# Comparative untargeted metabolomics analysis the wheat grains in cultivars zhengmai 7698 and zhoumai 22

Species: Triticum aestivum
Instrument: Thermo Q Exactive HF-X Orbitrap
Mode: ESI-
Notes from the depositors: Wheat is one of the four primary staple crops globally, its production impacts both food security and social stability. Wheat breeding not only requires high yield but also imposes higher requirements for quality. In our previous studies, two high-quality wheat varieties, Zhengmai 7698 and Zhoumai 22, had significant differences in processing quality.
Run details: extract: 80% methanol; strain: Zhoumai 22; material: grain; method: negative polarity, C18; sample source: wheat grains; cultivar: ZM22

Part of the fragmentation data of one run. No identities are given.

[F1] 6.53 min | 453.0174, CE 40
112.9845 100
180.9724 23
248.9604 38
316.9488 5
332.9985 3
352.9942 4
392.9927 3
412.9981 5
433.0049 6
453.0119 13

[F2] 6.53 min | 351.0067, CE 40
193.0843 31
216.9883 38
233.1155 35
244.9838 31
266.9904 30
270.9987 29
290.9917 100
302.9917 42
310.9921 69
330.9949 80

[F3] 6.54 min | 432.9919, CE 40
240.9889 38
264.9936 29
276.9948 37
306.9875 32
312.9967 31
332.9981 47
352.9939 100
372.9985 84
392.9987 83
413.0062 86

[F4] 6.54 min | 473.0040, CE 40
216.8427 22
216.8695 39
328.9824 43
348.9894 32
364.9914 19
392.9905 32
413.0000 34
433.0024 45
452.9986 44
472.9999 100

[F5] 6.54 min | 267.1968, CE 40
116.9946 4
140.9945 3
178.9922 8
198.9991 3
206.9892 6
216.9891 12
223.2093 2
226.9928 12
247.0005 14
267.1967 100

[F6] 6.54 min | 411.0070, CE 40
214.8598 47
264.9939 13
290.9934 12
300.9963 20
302.9846 42
330.9887 33
350.9952 46
370.9901 45
390.9988 45
411.0054 100

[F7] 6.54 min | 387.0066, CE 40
112.9845 24
214.0691 76
240.9883 33
290.9869 28
300.9933 30
306.9876 41
318.9877 35
326.9944 97
346.9977 72
366.9945 100

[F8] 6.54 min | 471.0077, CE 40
228.9907 13
300.9766 28
314.9904 16
346.9980 12
370.9968 21
390.9946 37
411.0013 27
430.9960 29
450.9983 41
471.0009 100

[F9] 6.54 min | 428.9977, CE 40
252.9929 49
290.9912 28
302.9848 53
320.9999 29
328.9924 33
340.9912 43
348.9981 54
368.9911 61
388.9971 94
409.0025 100

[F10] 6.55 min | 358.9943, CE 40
95.0491 40
133.0649 9
209.1292 100
214.9849 14
221.1292 34
245.1912 25
250.9932 7
290.9907 14
318.9873 18
338.9948 15

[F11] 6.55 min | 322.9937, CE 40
213.9548 44
214.9924 19
216.9891 63
234.9995 23
242.9870 18
254.9906 26
262.9926 36
282.9863 71
283.0147 27
302.9929 100

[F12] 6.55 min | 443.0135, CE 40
102.9558 93
112.9845 73
238.9314 48
301.0060 24
314.9924 43
342.9880 54
362.9955 63
382.9992 77
402.9967 92
422.9934 100

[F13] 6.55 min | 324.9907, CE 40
178.9921 15
216.9890 23
217.1208 16
228.9887 20
244.9872 19
256.9878 24
264.9879 88
276.9894 21
284.9985 52
304.9898 100

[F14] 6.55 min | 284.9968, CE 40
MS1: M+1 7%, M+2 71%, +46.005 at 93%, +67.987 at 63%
148.9569 11
178.9920 45
215.0014 36
216.9889 73
224.9993 10
236.9947 11
244.9876 77
256.9886 8
264.9943 100
284.9966 91

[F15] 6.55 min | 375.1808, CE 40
63.9613 43
79.9562 100
102.9557 43
191.0742 35
225.1253 29
289.1805 37
314.9925 82
329.1738 40
334.9898 57
354.9908 76

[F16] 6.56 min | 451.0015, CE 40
110.9757 24
215.0033 100
247.0022 28
264.9939 27
301.0045 25
350.9945 36
370.9925 48
390.9943 78
411.0000 63
431.0031 63

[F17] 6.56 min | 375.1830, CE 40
63.9613 44
79.9562 100
102.9557 39
191.0741 34
214.9688 29
289.1813 37
314.9933 67
329.1736 37
334.9894 51
354.9933 61

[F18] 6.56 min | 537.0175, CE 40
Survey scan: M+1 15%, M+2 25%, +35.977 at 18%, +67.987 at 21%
112.9848 87
300.9969 59
302.9913 42
315.1625 63
333.1730 66
352.9816 83
372.9964 72
393.0004 61
497.0076 48
537.0172 100

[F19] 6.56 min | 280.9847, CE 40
96.9589 17
116.9947 12
204.9886 17
214.2595 24
232.9870 22
240.9885 70
252.9892 11
260.9995 45
263.0547 17
280.9882 100

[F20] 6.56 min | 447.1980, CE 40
112.9860 18
146.9603 45
174.9554 100
214.1431 26
242.9436 49
311.2225 13
379.2101 22
387.0002 12
406.9947 13
427.0070 13

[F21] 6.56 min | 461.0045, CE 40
264.9948 17
300.9966 49
314.9916 20
352.9862 13
360.9999 18
380.9889 28
400.9978 28
421.0042 36
440.9951 37
460.9984 100

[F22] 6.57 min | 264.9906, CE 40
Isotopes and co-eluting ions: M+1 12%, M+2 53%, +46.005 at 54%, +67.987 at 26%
79.9562 5
96.9589 25
128.9947 4
178.9918 20
197.0024 4
213.7689 14
216.9889 45
224.9958 7
244.9826 45
264.9888 100

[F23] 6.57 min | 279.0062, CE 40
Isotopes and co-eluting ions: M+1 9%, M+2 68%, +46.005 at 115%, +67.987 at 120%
92.9957 12
116.9948 14
190.9924 38
192.9888 16
202.9946 9
210.9992 30
218.9872 44
231.0074 27
238.9931 100
259.0009 86

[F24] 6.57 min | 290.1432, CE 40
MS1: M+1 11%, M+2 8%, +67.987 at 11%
79.9562 24
80.9640 5
106.9797 12
138.0219 13
182.1559 4
213.8468 10
213.8731 7
241.9960 3
269.9901 3
290.1471 100

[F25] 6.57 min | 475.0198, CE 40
214.0238 83
288.9922 27
300.9975 44
326.9917 34
354.9885 30
374.9943 73
394.9913 57
414.9949 73
434.9972 100
455.0016 81

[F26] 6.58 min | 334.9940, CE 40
216.9892 15
226.9921 13
228.9890 37
244.9827 13
264.9887 14
266.9849 48
274.9921 21
294.9862 48
314.9930 78
334.9914 100

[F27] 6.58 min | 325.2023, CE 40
215.1155 24
216.9920 21
228.9886 19
256.9885 24
264.9936 65
276.9886 25
284.9980 41
304.9902 84
307.1920 19
325.2028 100

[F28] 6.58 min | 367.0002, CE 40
213.8892 32
238.9964 12
240.9893 24
278.9910 21
286.9992 14
300.9893 14
306.9880 42
326.9937 59
347.0000 57
366.9982 100

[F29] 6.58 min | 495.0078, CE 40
112.9847 37
290.9518 17
300.9706 18
301.0096 18
302.9886 16
414.9954 37
435.0015 26
455.0076 36
475.0081 30
495.0038 100

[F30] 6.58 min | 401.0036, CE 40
264.9883 20
266.9857 17
300.9937 30
315.1575 23
320.9952 31
333.1724 26
340.9920 60
360.9983 41
381.0004 41
401.0049 100

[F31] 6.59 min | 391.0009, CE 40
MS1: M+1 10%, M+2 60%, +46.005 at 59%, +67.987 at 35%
214.7918 38
264.9892 14
266.9856 19
286.9968 11
302.9850 44
304.9892 11
330.9890 33
350.9954 48
371.0004 44
391.0018 100

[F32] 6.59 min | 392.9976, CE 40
214.9937 29
264.9881 30
266.9906 21
292.9890 23
312.9957 33
332.9965 39
347.1591 16
352.9939 54
373.0000 56
393.0031 100

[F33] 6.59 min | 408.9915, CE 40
252.9882 39
280.9889 33
288.9928 24
302.9846 44
304.9887 41
328.9972 36
340.9917 44
349.0012 61
368.9880 83
388.9967 100

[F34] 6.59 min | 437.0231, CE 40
164.9288 38
252.9926 37
288.9945 48
290.9918 46
300.9984 50
336.9906 45
356.9959 60
376.9958 86
397.0001 100
416.9956 97

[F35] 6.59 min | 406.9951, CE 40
213.7776 100
240.9924 21
290.9848 31
300.9987 34
318.9876 34
326.9932 54
338.9877 31
346.9910 69
366.9935 89
386.9991 74

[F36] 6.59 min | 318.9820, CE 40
112.9848 30
116.9947 38
213.9132 70
232.9832 36
238.9917 32
250.9919 35
259.0005 35
278.9910 100
290.9857 37
298.9926 85

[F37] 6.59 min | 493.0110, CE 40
112.9854 42
213.8713 53
213.9112 100
324.9931 30
326.9925 47
392.9945 68
413.0026 48
433.0010 60
453.0045 63
473.0080 59

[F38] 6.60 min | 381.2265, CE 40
169.1227 6
252.9881 7
290.9912 9
295.2279 11
300.9938 14
313.2385 100
320.9955 13
340.9923 27
361.0000 19
381.2258 36

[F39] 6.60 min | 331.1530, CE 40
151.0754 23
205.0860 9
244.9836 8
263.1652 15
285.1475 12
287.1628 23
290.9908 36
310.9915 21
313.1423 39
331.1565 100

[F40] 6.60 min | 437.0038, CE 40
266.9907 18
288.9938 19
290.9901 24
300.9972 24
336.9895 25
356.9900 32
376.9946 53
396.9994 36
417.0044 48
437.0088 100

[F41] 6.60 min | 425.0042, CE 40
276.9881 17
300.9957 15
324.9887 25
344.9971 20
357.2646 21
361.2861 49
364.9923 42
384.9963 40
404.9917 44
425.0058 100

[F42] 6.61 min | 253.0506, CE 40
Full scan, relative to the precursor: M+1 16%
63.0229 3
107.0125 2
116.9947 3
143.0493 4
166.9921 2
204.9892 4
209.0601 3
232.9825 8
233.0115 2
253.0507 100

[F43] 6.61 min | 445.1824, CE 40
112.9847 100
185.1174 31
214.9752 65
331.1505 44
331.1911 55
364.9938 52
377.1981 61
384.9922 48
405.0007 49
425.0060 62

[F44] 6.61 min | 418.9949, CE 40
216.8399 64
290.9919 36
298.9977 23
314.9919 25
318.9926 22
338.9951 68
351.2210 29
358.9980 65
378.9924 100
399.0020 91

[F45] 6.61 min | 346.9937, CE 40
215.0120 20
235.2066 15
240.9888 26
278.9840 25
286.9909 11
298.9927 10
303.1940 19
306.9846 47
326.9840 44
346.9919 100

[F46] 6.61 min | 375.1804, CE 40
79.9562 57
102.9557 51
215.8979 34
240.9888 30
266.9846 31
289.1811 100
314.9925 80
329.1742 68
334.9953 57
354.9931 80

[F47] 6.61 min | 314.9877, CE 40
110.9748 28
178.9920 23
216.9893 22
226.9923 21
228.9890 54
246.9995 27
266.9857 100
274.9926 31
294.9862 83
296.2315 38

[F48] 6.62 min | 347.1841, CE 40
235.2067 6
240.9886 7
278.9835 7
286.9917 3
301.1784 3
303.1944 8
306.9778 14
319.1901 4
326.9845 13
347.1858 100

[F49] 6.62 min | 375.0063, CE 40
79.9562 52
102.9557 63
213.7899 78
240.9888 36
266.9909 30
289.1811 81
314.9933 97
329.1736 69
334.9889 69
354.9914 100

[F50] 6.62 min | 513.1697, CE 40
112.9844 100
209.1177 28
215.0138 59
309.2115 16
331.1899 47
377.1951 55
412.9993 16
433.0096 16
473.0142 19
493.0121 21

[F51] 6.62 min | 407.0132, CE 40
240.9891 30
250.9957 20
276.9943 20
290.9914 29
318.9869 33
326.9937 69
338.9935 22
346.9907 77
366.9944 100
387.0002 87

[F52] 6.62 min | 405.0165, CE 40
240.9877 38
261.0001 22
276.9931 35
278.9849 38
296.9998 24
304.9901 27
324.9882 60
344.9925 45
364.9938 100
385.0028 78

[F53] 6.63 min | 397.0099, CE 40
213.7489 95
240.9890 45
288.9944 48
290.9858 92
316.9918 39
329.2339 64
336.9994 45
351.2194 77
356.9881 100
376.9952 96

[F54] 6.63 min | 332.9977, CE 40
213.9646 36
216.9889 35
247.1703 28
264.9890 47
266.9858 53
272.9968 22
292.9898 34
312.9970 46
315.1578 71
332.9975 100

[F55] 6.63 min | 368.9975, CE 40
164.9267 18
240.9876 16
252.9877 17
280.9880 12
288.9942 28
300.9898 22
308.9963 26
328.9913 67
348.9978 64
369.0003 100

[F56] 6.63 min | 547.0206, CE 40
59.0126 91
178.9950 20
283.0023 26
301.0023 100
314.9897 24
467.0015 26
487.3286 29
505.3470 25
507.0111 26
527.0214 25

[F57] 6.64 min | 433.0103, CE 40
220.1058 42
276.9936 40
306.9866 39
312.9890 51
324.9958 41
332.9934 58
352.9921 100
372.9874 67
392.9940 100
412.9910 98

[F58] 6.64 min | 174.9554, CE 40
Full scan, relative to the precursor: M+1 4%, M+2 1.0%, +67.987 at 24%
118.9652 30
146.9603 100
160.9759 4
174.9554 15

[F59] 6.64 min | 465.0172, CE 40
78.9587 22
152.9951 57
214.1311 100
290.9909 19
300.9942 41
364.9933 29
385.0034 23
405.0010 37
425.0044 43
445.0098 41

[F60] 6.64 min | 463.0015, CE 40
152.9966 39
190.9303 39
214.0721 100
214.0988 74
300.9859 48
362.9938 45
382.9910 51
402.9909 72
422.9969 57
442.9931 96
